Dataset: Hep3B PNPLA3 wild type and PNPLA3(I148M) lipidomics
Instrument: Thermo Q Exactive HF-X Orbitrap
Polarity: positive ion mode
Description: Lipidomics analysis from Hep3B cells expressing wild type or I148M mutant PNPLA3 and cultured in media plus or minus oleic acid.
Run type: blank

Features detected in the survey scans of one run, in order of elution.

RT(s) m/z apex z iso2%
1272 464.357 1.0e5 - -
1273 395.356 1.9e5 - -
1273 761.582 1.7e5 - -
1273 701.561 1.5e5 - -
1273 423.419 1.5e5 - -
1273 341.267 1.4e5 - -
1273 401.352 1.2e5 - -
1274 321.241 1.5e5 - -
1274 261.066 1.4e5 - -
1274 665.565 1.2e5 - -
1274 272.258 1.2e5 - -
1274 253.180 1.0e5 - -
1274 1002.908 1.9e5 - -
1274 704.660 1.9e5 - -
1274 218.139 1.7e5 - -
1274 695.643 1.7e5 - -
1274 685.436 1.7e5 - -
1274 483.272 1.3e5 - -
1274 605.387 1.1e5 - -
1274 257.174 9.1e4 - -
1275 374.302 2.0e5 - -
1275 682.487 1.9e5 - -
1275 302.791 1.6e5 - -
1275 212.136 1.6e5 - -
1275 243.207 1.3e5 - -
1275 310.310 1.1e5 - -
1276 658.624 1.8e5 - -
1276 679.604 1.6e5 - -
1276 777.576 1.6e5 - -
1276 330.300 1.6e5 - -
1276 476.306 1.5e5 - -
1276 815.778 1.5e5 - -
1276 271.227 1.1e5 - -
1276 783.671 1.1e5 - -
1276 878.641 9.9e4 - -
1277 255.195 1.5e5 - -
1277 649.630 1.4e5 - -
1277 293.174 1.4e5 - -
1277 518.369 1.2e5 - -
1277 265.216 1.2e5 - -
1278 775.710 1.9e5 - -
1278 983.814 1.5e5 - -
1278 272.222 1.4e5 - -
1278 275.117 1.1e5 - -
1279 607.391 1.9e5 - -
1279 469.393 1.8e5 - -
1279 759.714 1.4e5 - -
1279 224.149 1.1e5 - -
1280 216.196 1.6e5 - -
1280 355.282 1.5e5 - -
1280 965.864 1.4e5 - -
1280 243.019 1.4e5 - -
1280 701.713 1.4e5 - -
1280 452.358 1.3e5 - -
1280 237.185 1.2e5 - -
1280 309.205 1.1e5 - -
1281 413.266 1.6e5 - -
1281 607.546 1.3e5 - -
1281 220.935 1.2e5 - -
1281 999.873 1.1e5 - -
1282 223.169 1.4e5 - -
1282 352.321 1.3e5 - -
1282 432.238 1.2e5 - -
1282 260.186 1.1e5 - -
1283 439.231 1.8e5 - -
1283 233.154 1.3e5 - -
1283 311.294 1.3e5 - -
1283 581.531 1.1e5 - -
1283 213.005 1.1e5 - -
1283 731.719 1.0e5 - -
1283 288.253 1.4e5 - -
1283 565.462 1.3e5 - -
1284 748.665 1.7e5 - -
1284 731.687 1.7e5 - -
1284 902.816 1.5e5 - -
1284 732.661 1.4e5 - -
1284 518.259 1.4e5 - -
1284 356.909 1.4e5 - -
1284 492.367 1.3e5 - -
1284 285.206 1.0e5 - -
1285 505.043 1.5e5 - -
1285 520.333 1.1e5 - -
1286 892.832 1.4e5 - -
1286 577.572 1.4e5 - -
1286 693.687 1.3e5 - -
1286 801.726 1.2e5 - -
1286 695.643 1.1e5 - -
1287 322.272 9.8e4 - -
1287 580.517 9.3e4 - -
1289 257.136 1.4e5 - -
1289 369.311 1.2e5 - -
1289 223.169 1.1e5 - -
1289 251.164 1.0e5 - -
1290 430.914 1.8e5 - -
1290 710.691 1.6e5 - -
1290 693.625 1.0e5 - -
1290 293.210 9.9e4 - -
1291 251.200 1.4e5 - -
1291 244.154 1.1e5 - -
1291 709.613 1.1e5 - -
1291 540.411 1.0e5 - -
1292 982.861 1.9e5 - -
1292 221.154 1.6e5 - -
1292 447.346 1.2e5 - -
1292 637.596 1.0e5 - -
1292 648.648 9.4e4 - -
1292 635.578 1.5e5 - -
1292 452.358 1.5e5 - -
1292 558.421 1.4e5 - -
1292 848.630 1.2e5 - -
1292 256.154 1.1e5 - -
1293 309.227 1.6e5 - -
1293 711.639 1.1e5 - -
1294 696.219 1.4e5 - -
1294 327.252 1.4e5 - -
1294 878.640 1.3e5 - -
1294 987.889 1.1e5 - -
1294 970.888 1.0e5 - -
1294 255.158 9.7e4 - -
1295 241.216 1.8e5 - -
1295 591.565 1.5e5 - -
1295 338.217 1.4e5 - -
1295 211.169 1.3e5 - -
1295 695.644 1.2e5 - -
1295 330.170 9.8e4 - -
1296 239.128 1.5e5 - -
1297 596.512 2.0e5 - -
1297 341.316 1.8e5 - -
1297 1041.927 1.5e5 - -
1297 207.159 1.5e5 - -
1297 393.298 1.4e5 - -
1297 299.258 1.2e5 - -
1297 552.244 1.1e5 - -
1297 994.070 1.1e5 - -
1298 563.534 1.6e5 - -
1298 646.633 1.5e5 - -
1298 321.241 1.3e5 - -
1298 348.201 1.2e5 - -
1298 537.431 9.0e4 - -
1299 201.110 1.7e5 - -
1299 421.351 1.2e5 - -
1299 257.136 1.2e5 - -
1299 748.665 1.1e5 - -
1299 308.243 1.0e5 - -
1300 287.147 1.8e5 - -
1300 605.547 1.8e5 - -
1300 816.718 1.4e5 - -
1300 567.573 1.3e5 - -
1300 361.222 1.2e5 - -
1300 409.198 1.2e5 - -
1300 265.216 1.1e5 - -
1301 940.852 1.9e5 - -
1301 253.216 1.5e5 - -
1301 271.169 1.3e5 - -
1301 966.916 1.1e5 - -
1301 399.346 1.0e5 - -
1302 677.662 1.8e5 - -
1302 284.295 1.8e5 - -
1302 704.658 1.7e5 - -
1302 330.300 1.7e5 - -
1302 353.230 1.6e5 - -
1302 213.148 1.5e5 - -
1302 243.207 1.4e5 - -
1302 286.246 1.3e5 - -
1302 824.770 1.2e5 - -
1302 228.159 1.1e5 - -
1303 797.687 1.9e5 - -
1303 255.232 1.8e5 - -
1303 535.545 1.7e5 - -
1303 266.138 1.7e5 - -
1303 216.196 1.7e5 - -
1303 266.173 1.6e5 - -
1303 335.221 1.6e5 - -
1303 605.387 1.5e5 - -
1303 248.124 1.2e5 - -
1303 463.353 1.1e5 - -
1303 492.368 1.6e5 - -
1303 319.284 1.5e5 - -
1303 464.357 1.4e5 - -
1303 314.269 1.4e5 - -
1303 354.336 1.4e5 - -
1303 299.221 1.3e5 - -
1303 552.486 1.1e5 - -
1303 322.272 1.1e5 - -
1304 594.601 1.8e5 - -
1304 731.689 1.6e5 - -
1304 719.617 1.2e5 - -
1304 281.295 1.1e5 - -
1305 206.102 1.8e5 - -
1305 369.311 1.6e5 - -
1305 212.136 9.7e4 - -
1306 479.482 1.9e5 - -
1306 463.487 1.6e5 - -
1306 269.074 1.5e5 - -
1306 336.326 1.3e5 - -
1306 310.310 1.2e5 - -
1307 682.487 1.5e5 - -
1307 280.263 1.4e5 - -
1307 251.201 1.2e5 - -
1307 1012.012 1.2e5 - -
1307 970.888 1.2e5 - -
1307 204.123 1.0e5 - -
1308 616.490 1.5e5 - -
1308 233.153 1.4e5 - -
1308 671.608 1.4e5 - -
1308 271.227 1.2e5 - -
1309 289.180 1.2e5 - -
1309 225.196 1.0e5 - -
1310 237.185 1.5e5 - -
1310 243.019 1.2e5 - -
1310 272.222 1.2e5 - -
1310 708.494 1.9e5 - -
1310 554.176 1.1e5 - -
1312 701.561 1.8e5 - -
1312 447.345 1.2e5 - -
1312 389.251 1.1e5 - -
1312 538.509 1.6e5 - -
1312 587.549 1.4e5 - -
1312 733.725 1.3e5 - -
1312 729.758 1.2e5 - -
1312 637.596 1.1e5 - -
1313 707.082 1.9e5 - -
1313 201.110 1.4e5 - -
1313 338.217 1.2e5 - -
1314 300.290 1.5e5 - -
1314 261.066 1.3e5 - -
1315 800.723 2.0e5 - -
1315 965.863 1.7e5 - -
1315 994.072 1.2e5 - -
1315 207.159 1.2e5 - -
1315 835.618 1.1e5 - -
1315 987.887 1.1e5 - -
1315 1012.012 1.0e5 - -
1316 783.672 1.2e5 - -
1316 311.294 1.0e5 - -
1317 305.268 2.0e5 - -
1317 633.635 1.5e5 - -
1317 270.279 1.4e5 - -
1318 267.232 1.3e5 - -
1318 964.960 1.2e5 - -
1319 309.227 1.9e5 - -
1319 642.602 1.6e5 - -
1319 920.936 1.4e5 - -
1319 267.195 1.4e5 - -
1319 386.196 1.3e5 - -
1319 482.446 1.3e5 - -
1319 546.527 1.2e5 - -
1319 924.966 1.1e5 - -
1319 353.136 1.1e5 - -
1319 763.700 9.9e4 - -
1320 732.661 1.4e5 - -
1320 761.649 1.3e5 - -
1320 878.642 1.1e5 - -
1320 415.127 1.1e5 - -
1320 725.518 9.9e4 - -
1320 201.110 9.4e4 - -
1321 710.690 1.6e5 - -
1321 302.196 1.6e5 - -
1321 239.128 1.5e5 - -
1321 233.154 1.4e5 - -
1321 330.170 1.2e5 - -
1322 1268.143 1.4e5 - -
1322 369.311 1.3e5 - -
1322 230.175 1.7e5 - -
1322 1040.043 1.7e5 - -
1322 280.263 1.5e5 - -
1322 413.266 1.4e5 - -
1322 277.910 1.3e5 - -
1322 308.243 1.3e5 - -
1322 286.246 1.3e5 - -
1323 1041.929 1.8e5 - -
1323 505.044 1.4e5 - -
1323 463.353 1.4e5 - -
1323 341.109 1.3e5 - -
1323 409.199 1.2e5 - -
1324 209.081 1.7e5 - -
1324 955.950 1.6e5 - -
1324 243.207 1.4e5 - -
1324 554.176 1.3e5 - -
1324 314.269 1.3e5 - -
1324 605.388 1.1e5 - -
1325 744.644 2.0e5 - -
1325 1007.864 1.6e5 - -
1325 658.624 1.4e5 - -
1325 355.283 1.3e5 - -
1325 243.195 1.2e5 - -
1325 695.643 1.2e5 - -
1325 824.769 1.1e5 - -
1325 707.635 1.1e5 - -
1325 539.542 1.0e5 - -
1325 225.196 9.2e4 - -
1326 439.231 1.9e5 - -
1326 216.196 1.6e5 - -
1326 288.253 1.6e5 - -
1326 211.169 1.5e5 - -
1326 801.726 1.2e5 - -
1326 266.138 9.9e4 - -
1327 701.561 1.7e5 - -
1327 816.719 1.7e5 - -
1327 352.321 1.2e5 - -
1327 820.713 1.2e5 - -
1327 421.322 1.1e5 - -
1328 748.666 1.9e5 - -
1328 271.169 1.4e5 - -
1328 566.544 1.3e5 - -
1328 287.081 1.3e5 - -
1328 635.578 1.2e5 - -
1328 204.123 1.1e5 - -
1328 325.273 1.1e5 - -
1328 321.241 1.1e5 - -
1328 272.222 1.0e5 - -
1329 237.185 1.3e5 - -
1329 327.252 1.3e5 - -
1329 322.272 1.1e5 - -
1329 299.258 9.0e4 - -
1330 983.814 1.2e5 - -
1330 449.434 1.1e5 - -
1330 235.101 1.1e5 - -
1330 483.272 1.1e5 - -
1330 1022.104 9.9e4 - -
1330 261.132 1.5e5 - -
1330 234.206 1.4e5 - -
1330 313.237 1.4e5 - -
1330 689.639 1.3e5 - -
1330 581.494 1.2e5 - -
1330 815.777 9.8e4 - -
1330 518.259 9.5e4 - -
1332 587.550 1.4e5 - -
1332 401.324 1.4e5 - -
1332 348.201 1.4e5 - -
1332 372.321 1.7e5 - -
1332 708.494 1.7e5 - -
1332 591.565 1.6e5 - -
1332 705.692 1.2e5 - -
1333 922.878 1.9e5 - -
1333 704.658 1.8e5 - -
1333 698.649 1.6e5 - -
1333 594.573 1.4e5 - -
1333 423.420 1.4e5 - -
1333 393.298 1.3e5 - -
1333 308.243 1.2e5 - -
1333 476.306 1.2e5 - -
1333 325.310 1.1e5 - -
1333 248.124 1.1e5 - -
1333 710.689 1.1e5 - -
1333 502.317 1.1e5 - -
1334 407.425 1.8e5 - -
1334 257.136 1.7e5 - -
1334 761.582 1.6e5 - -
1334 270.279 1.3e5 - -
1334 535.545 1.3e5 - -
1334 834.730 1.2e5 - -
1334 987.888 1.2e5 - -
1334 268.176 9.9e4 - -
1335 246.170 1.3e5 - -
1335 966.867 1.3e5 - -
1335 287.126 1.2e5 - -
1336 218.139 1.5e5 - -
1336 261.066 1.4e5 - -
1336 999.874 1.3e5 - -
1336 624.543 1.2e5 - -
1337 259.190 1.8e5 - -
1337 605.604 1.4e5 - -
1337 593.493 1.4e5 - -
1337 235.169 1.3e5 - -
1337 1021.023 9.6e4 - -
1338 596.512 1.7e5 - -
1338 304.248 1.5e5 - -
1338 609.563 1.5e5 - -
1338 1040.045 1.4e5 - -
1338 679.604 1.4e5 - -
1338 321.240 1.0e5 - -
1339 277.216 1.9e5 - -
1339 293.210 1.7e5 - -
1339 223.169 1.4e5 - -
1339 563.576 1.3e5 - -
1339 216.159 1.3e5 - -
1339 260.186 1.2e5 - -
1339 520.333 1.0e5 - -
1339 316.285 1.5e5 - -
1339 1041.928 1.5e5 - -
1339 1007.862 1.4e5 - -
1339 1021.099 1.3e5 - -
1339 671.608 1.2e5 - -
1339 280.175 1.2e5 - -
1339 498.901 9.6e4 - -
1340 731.687 1.7e5 - -
1340 213.148 1.4e5 - -
1340 271.169 1.4e5 - -
1341 214.397 1.9e5 - -
1341 277.910 1.4e5 - -
1341 416.373 1.1e5 - -
1341 660.516 1.1e5 - -
1341 322.272 1.1e5 - -
1342 469.393 1.7e5 - -
1342 682.487 1.3e5 - -
1342 270.243 1.2e5 - -
1342 442.300 1.1e5 - -
1342 497.440 1.1e5 - -
1343 646.633 1.6e5 - -
